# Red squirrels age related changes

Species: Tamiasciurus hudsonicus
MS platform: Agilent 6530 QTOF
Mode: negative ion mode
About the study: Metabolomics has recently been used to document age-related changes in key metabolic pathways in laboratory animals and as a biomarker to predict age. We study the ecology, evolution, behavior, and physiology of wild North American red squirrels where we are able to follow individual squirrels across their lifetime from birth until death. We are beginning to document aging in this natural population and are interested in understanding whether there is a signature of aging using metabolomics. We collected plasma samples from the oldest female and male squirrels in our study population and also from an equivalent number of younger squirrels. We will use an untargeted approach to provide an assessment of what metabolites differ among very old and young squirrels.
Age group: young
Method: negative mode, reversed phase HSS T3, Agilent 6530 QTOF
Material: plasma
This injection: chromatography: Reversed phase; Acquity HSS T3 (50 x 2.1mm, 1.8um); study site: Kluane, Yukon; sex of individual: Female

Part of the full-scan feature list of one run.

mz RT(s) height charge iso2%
440.188 1331 1.1e3 - -
600.203 1331 1.0e3 - -
428.187 1331 9.8e2 - -
490.298 1331 9.7e2 - -
480.312 1331 5.2e3 1 -
626.277 1331 4.8e3 1 -
469.314 1331 2.4e3 - -
295.227 1331 2.0e3 - -
614.338 1331 2.0e3 - -
363.249 1331 1.5e3 - -
255.232 1331 1.1e3 - -
333.220 1332 3.1e3 1 -
451.306 1332 2.4e3 - -
670.289 1332 1.7e3 - -
311.252 1332 1.2e3 - -
598.290 1332 3.2e3 1 -
225.185 1332 1.3e3 - -
666.278 1332 1.3e3 - -
844.577 1332 1.2e3 1 -
646.292 1332 9.9e2 - -
351.250 1333 1.6e3 - -
511.294 1333 1.4e3 - -
305.248 1333 1.4e3 - -
455.259 1333 1.1e3 - -
257.212 1333 3.5e3 - -
700.306 1333 3.1e3 1 -
840.510 1333 1.7e3 1 -
427.193 1333 1.4e3 - -
868.563 1333 1.1e3 1 -
455.265 1333 1.0e3 - -
375.254 1334 4.7e3 1 -
622.292 1334 3.2e3 1 -
342.114 1334 2.8e3 - -
281.173 1334 2.3e3 - -
313.111 1334 1.7e3 - -
98.939 1334 1.6e3 - -
690.275 1334 1.6e3 1 44
361.122 1334 1.3e3 - -
115.956 1334 1.1e3 - -
768.295 1334 1.0e3 1 -
331.263 1334 9.8e2 - -
332.085 1334 1.7e3 - -
165.894 1334 1.1e3 - -
312.173 1334 1.1e3 - -
117.928 1335 2.2e3 - -
383.263 1335 2.1e3 - -
136.892 1335 1.8e3 - -
279.164 1335 1.8e3 - -
102.951 1335 1.8e3 - -
215.033 1335 1.3e3 - -
242.944 1335 1.3e3 - -
180.973 1335 1.2e3 - -
882.585 1335 1.2e3 1 -
381.260 1335 4.8e3 1 -
658.334 1335 3.3e3 1 -
385.237 1335 2.6e3 - -
163.897 1335 2.5e3 - -
248.961 1335 2.3e3 - -
128.950 1335 2.1e3 - -
389.162 1335 1.9e3 - -
953.540 1335 1.6e3 1 24
648.302 1335 1.4e3 - -
115.921 1335 1.3e3 - -
118.927 1335 1.2e3 - -
662.275 1335 1.1e3 - -
164.924 1335 1.0e3 - -
174.955 1336 4.5e3 - -
134.892 1336 3.5e3 - -
119.908 1336 2.5e3 - -
319.263 1336 2.3e3 - -
132.937 1336 2.1e3 - -
593.281 1336 1.9e3 - -
681.387 1336 1.8e3 - -
110.976 1336 1.4e3 - -
451.298 1336 9.8e2 - -
593.274 1336 1.4e3 - -
397.171 1336 9.8e2 - -
312.169 1336 9.8e2 - -
665.391 1336 9.8e2 - -
376.156 1337 4.0e3 - -
858.584 1337 3.6e3 1 31
577.373 1337 3.6e3 - -
426.172 1337 2.6e3 - -
600.295 1337 2.4e3 - -
666.279 1337 1.9e3 - -
461.325 1337 1.8e3 - -
744.292 1337 1.7e3 - -
738.276 1337 1.6e3 - -
806.265 1337 1.2e3 - -
710.246 1337 9.9e2 - -
792.576 1337 3.0e3 1 -
409.277 1337 3.0e3 1 -
670.288 1337 2.6e3 1 -
487.295 1337 2.4e3 - -
511.299 1337 1.9e3 - -
688.261 1337 1.9e3 1 -
817.510 1337 1.5e3 - -
629.518 1337 1.5e3 - -
532.505 1337 1.0e3 - -
445.178 1338 2.7e3 1 -
542.541 1338 2.5e3 - -
511.290 1338 1.7e3 - -
414.196 1338 1.2e3 - -
643.533 1338 9.7e2 - -
714.506 1338 1.5e3 1 -
343.082 1339 2.9e3 1 -
255.231 1339 1.9e3 - -
271.228 1339 3.7e3 1 -
380.273 1339 1.3e3 - -
955.548 1339 1.2e3 - -
631.476 1340 6.0e3 1 18
645.492 1340 5.7e3 1 19
534.306 1340 1.8e3 - -
389.269 1340 1.5e3 - -
397.259 1340 1.1e3 - -
973.625 1340 4.4e3 1 28
327.255 1340 3.4e3 1 -
275.199 1340 2.8e3 - -
428.131 1340 2.4e3 - -
520.266 1340 2.4e3 1 -
806.503 1340 1.1e3 1 -
624.297 1340 1.0e3 - -
599.309 1341 2.1e3 - -
844.550 1341 1.8e3 1 -
598.291 1341 4.6e3 - -
325.274 1341 3.1e3 - -
997.624 1341 2.7e3 1 -
800.509 1341 1.7e3 1 -
666.279 1341 1.6e3 - -
546.286 1341 1.4e3 - -
309.181 1341 1.1e3 - -
726.322 1342 3.4e3 1 -
423.311 1342 2.6e3 - -
588.326 1342 1.8e3 - -
323.172 1342 1.7e3 - -
744.291 1342 1.6e3 1 -
738.277 1342 1.5e3 1 -
326.279 1342 1.2e3 - -
251.202 1342 5.7e3 1 -
648.305 1342 3.0e3 1 45
670.390 1342 2.9e3 1 -
662.276 1342 2.5e3 1 -
460.285 1342 2.2e3 - -
313.272 1342 1.8e3 - -
159.946 1342 1.6e3 - -
101.935 1343 3.6e3 - -
578.347 1343 3.3e3 1 -
163.897 1343 2.7e3 - -
319.166 1343 2.1e3 - -
719.327 1343 1.9e3 - -
850.530 1343 1.4e3 1 -
242.943 1343 1.0e3 - -
102.940 1343 1.0e3 - -
682.335 1343 4.9e3 - -
174.955 1343 3.1e3 - -
119.908 1343 2.4e3 - -
709.304 1343 2.1e3 - -
463.302 1343 1.8e3 - -
409.306 1343 1.8e3 - -
117.929 1343 1.7e3 - -
672.310 1343 1.6e3 - -
241.217 1343 1.5e3 - -
686.278 1343 1.4e3 - -
389.160 1343 1.3e3 - -
115.955 1343 1.1e3 - -
180.972 1343 1.1e3 - -
115.920 1343 1.1e3 - -
449.317 1343 1.0e3 - -
711.302 1343 1.0e3 - -
121.904 1343 1.0e3 - -
710.290 1343 9.9e2 - -
433.294 1343 9.8e2 - -
239.202 1344 3.7e3 - -
369.243 1344 3.3e3 1 -
594.283 1344 2.6e3 - -
375.256 1344 1.8e3 - -
441.278 1344 1.4e3 - -
215.032 1344 1.2e3 - -
165.894 1344 1.1e3 - -
407.283 1344 1.0e3 - -
373.166 1344 3.5e3 1 -
451.308 1344 2.4e3 - -
505.351 1344 1.4e3 - -
455.261 1344 1.3e3 - -
368.129 1344 1.1e3 - -
173.927 1345 4.8e3 - -
129.936 1345 3.8e3 - -
697.306 1345 1.5e3 - -
225.062 1345 1.1e3 - -
473.360 1345 1.0e3 - -
826.526 1345 5.3e3 1 19
842.522 1345 1.8e3 1 -
465.310 1345 1.7e3 - -
722.362 1345 1.3e3 - -
638.277 1346 5.4e3 1 -
528.309 1346 3.8e3 1 -
764.293 1346 1.2e3 - -
399.274 1346 5.6e3 - -
421.204 1346 1.9e3 - -
281.247 1346 1.3e3 - -
559.466 1346 1.0e3 - -
385.239 1347 4.1e3 - -
696.305 1347 2.9e3 - -
957.595 1347 2.3e3 1 -
636.340 1347 2.2e3 - -
714.278 1347 1.8e3 - -
832.517 1347 1.2e3 - -
573.487 1347 1.0e3 - -
624.307 1347 5.7e3 1 41
578.220 1347 2.0e3 - -
489.313 1347 1.1e3 - -
946.673 1347 1.0e3 1 -
987.643 1348 2.2e3 1 -
770.310 1348 1.9e3 - -
692.292 1348 1.9e3 - -
536.252 1348 1.7e3 - -
583.336 1348 1.5e3 - -
231.930 1348 1.2e3 - -
838.295 1348 9.8e2 - -
174.955 1348 3.4e3 - -
660.346 1348 1.4e3 - -
535.363 1348 1.3e3 - -
792.573 1348 1.1e3 1 -
297.243 1349 3.2e3 - -
339.214 1349 2.5e3 - -
134.865 1349 2.0e3 - -
319.160 1349 1.8e3 - -
303.232 1349 1.5e3 - -
594.276 1349 1.2e3 - -
467.317 1349 1.1e3 - -
131.944 1349 4.3e3 - -
134.892 1349 3.7e3 - -
128.949 1349 1.9e3 - -
110.977 1349 1.2e3 - -
816.538 1349 1.2e3 - -
929.541 1349 9.9e2 - -
273.208 1350 5.9e3 - -
356.130 1350 5.7e3 - -
582.358 1350 5.1e3 - -
346.102 1350 4.1e3 - -
477.391 1350 3.5e3 - -
285.162 1350 3.2e3 - -
538.334 1350 3.2e3 - -
363.174 1350 3.0e3 - -
365.105 1350 2.8e3 - -
357.148 1350 2.6e3 - -
748.550 1350 2.4e3 1 -
608.329 1350 2.0e3 - -
136.891 1350 2.0e3 - -
514.309 1350 1.6e3 - -
355.074 1350 1.4e3 - -
764.555 1350 1.3e3 - -
118.928 1350 1.0e3 - -
857.520 1350 1.0e3 - -
693.308 1350 9.8e2 - -
573.491 1350 5.3e3 1 15
375.133 1350 5.1e3 1 51
400.157 1350 4.8e3 1 -
559.477 1350 4.4e3 1 19
606.334 1350 2.7e3 - -
328.136 1350 2.0e3 - -
431.174 1350 1.9e3 - -
596.337 1350 1.8e3 - -
367.100 1350 1.7e3 - -
342.151 1350 1.4e3 - -
739.540 1350 1.1e3 - -
581.479 1351 5.5e3 1 -
436.284 1351 4.9e3 - -
736.549 1351 4.5e3 1 -
528.309 1351 3.4e3 1 -
414.137 1351 2.4e3 - -
804.537 1351 1.6e3 - -
888.561 1351 1.5e3 - -
439.341 1351 1.3e3 - -
814.526 1351 1.1e3 - -
690.323 1351 5.6e3 1 -
494.325 1351 4.1e3 - -
626.280 1351 4.0e3 - -
680.296 1351 2.6e3 1 -
614.307 1351 2.3e3 - -
758.309 1351 2.2e3 - -
613.318 1351 1.9e3 - -
641.297 1351 1.8e3 - -
820.515 1351 1.5e3 - -
415.284 1352 4.3e3 1 -
369.241 1352 4.1e3 1 -
363.251 1352 2.3e3 - -
975.640 1352 1.7e3 - -
748.279 1352 1.3e3 - -
242.944 1352 1.1e3 - -
602.278 1352 9.8e2 - -
403.308 1352 5.6e3 - -
413.335 1352 3.9e3 1 -
301.218 1352 3.6e3 1 -
405.305 1352 2.8e3 - -
468.303 1352 1.1e3 - -
131.047 1352 1.0e3 - -
887.557 1353 4.7e3 - -
449.324 1353 2.7e3 1 -
132.940 1353 2.0e3 - -
146.925 1353 1.7e3 - -
102.934 1353 1.4e3 - -
215.034 1353 1.1e3 - -
102.953 1353 9.8e2 - -
728.338 1353 3.4e3 1 -
516.324 1353 2.9e3 - -
664.294 1353 2.4e3 - -
325.272 1353 1.8e3 - -
652.318 1353 1.8e3 - -
438.303 1353 1.8e3 - -
722.324 1353 1.6e3 - -
718.312 1353 1.2e3 - -
632.375 1353 1.1e3 - -
796.327 1353 1.1e3 - -
518.321 1353 1.1e3 - -
678.310 1354 2.7e3 1 -
459.309 1354 1.5e3 1 -
572.307 1354 1.1e3 - -
406.145 1354 5.1e3 - -
786.563 1354 3.3e3 1 18
647.343 1354 3.2e3 1 76
415.120 1354 3.1e3 1 76
405.090 1354 2.2e3 - -
392.167 1354 2.1e3 - -
758.568 1354 1.7e3 - -
651.329 1354 1.6e3 - -
457.285 1354 1.4e3 - -
275.169 1354 1.1e3 - -
645.410 1355 5.8e3 - -
407.167 1355 3.7e3 - -
914.609 1355 3.3e3 1 30
659.368 1355 3.1e3 - -
555.437 1355 3.0e3 1 -
403.161 1355 2.5e3 - -
893.578 1355 2.5e3 - -
398.117 1355 2.5e3 - -
481.181 1355 2.4e3 1 -
397.127 1355 2.2e3 - -
403.091 1355 1.8e3 - -
635.382 1355 1.6e3 - -
888.567 1355 1.6e3 - -
149.994 1355 1.5e3 - -
692.410 1355 1.4e3 - -
798.560 1355 1.2e3 - -
708.400 1355 1.2e3 - -
939.609 1355 1.2e3 - -
471.152 1355 1.1e3 - -
265.216 1355 1.0e3 - -
422.148 1355 1.0e3 - -
668.389 1355 9.9e2 - -
464.153 1355 2.8e3 1 -
427.146 1355 2.5e3 - -
696.372 1355 2.4e3 1 -
858.536 1355 2.0e3 1 39
868.569 1356 5.3e3 1 -
936.563 1356 1.9e3 1 -
550.351 1356 1.0e3 - -
640.295 1356 4.6e3 - -
462.300 1356 4.3e3 1 -
626.322 1357 5.8e3 1 40
508.341 1357 4.5e3 - -
967.004 1357 3.4e3 - -
694.309 1357 2.1e3 1 -
705.347 1357 2.0e3 - -
834.532 1357 2.0e3 1 40
716.299 1357 1.5e3 - -
766.307 1357 1.2e3 1 -
548.295 1357 2.3e3 - -
594.277 1357 1.8e3 - -
776.575 1357 1.8e3 1 -
772.329 1357 1.7e3 1 -
538.347 1357 1.7e3 - -
844.555 1357 1.0e3 - -
426.170 1358 3.8e3 - -
134.865 1358 1.6e3 - -
382.147 1358 1.6e3 - -
440.148 1358 1.6e3 - -
255.229 1358 1.1e3 - -
384.935 1358 1.0e3 - -
726.451 1358 1.0e3 - -
473.318 1358 9.8e2 - -
321.198 1358 5.6e3 - -
379.273 1358 4.7e3 - -
393.290 1358 4.1e3 1 -
431.316 1358 2.9e3 - -
401.149 1358 2.7e3 1 52
450.301 1358 2.2e3 - -
542.337 1359 5.6e3 1 -
593.275 1359 5.0e3 - -
599.506 1359 3.7e3 1 25
620.356 1359 3.0e3 1 -
642.375 1359 2.3e3 1 -
585.491 1359 2.1e3 1 -
953.536 1359 1.7e3 1 -
192.929 1359 1.7e3 - -
353.142 1359 1.6e3 - -
353.199 1359 1.4e3 - -
377.443 1359 1.4e3 - -
610.358 1359 1.4e3 1 -
102.942 1359 1.2e3 - -
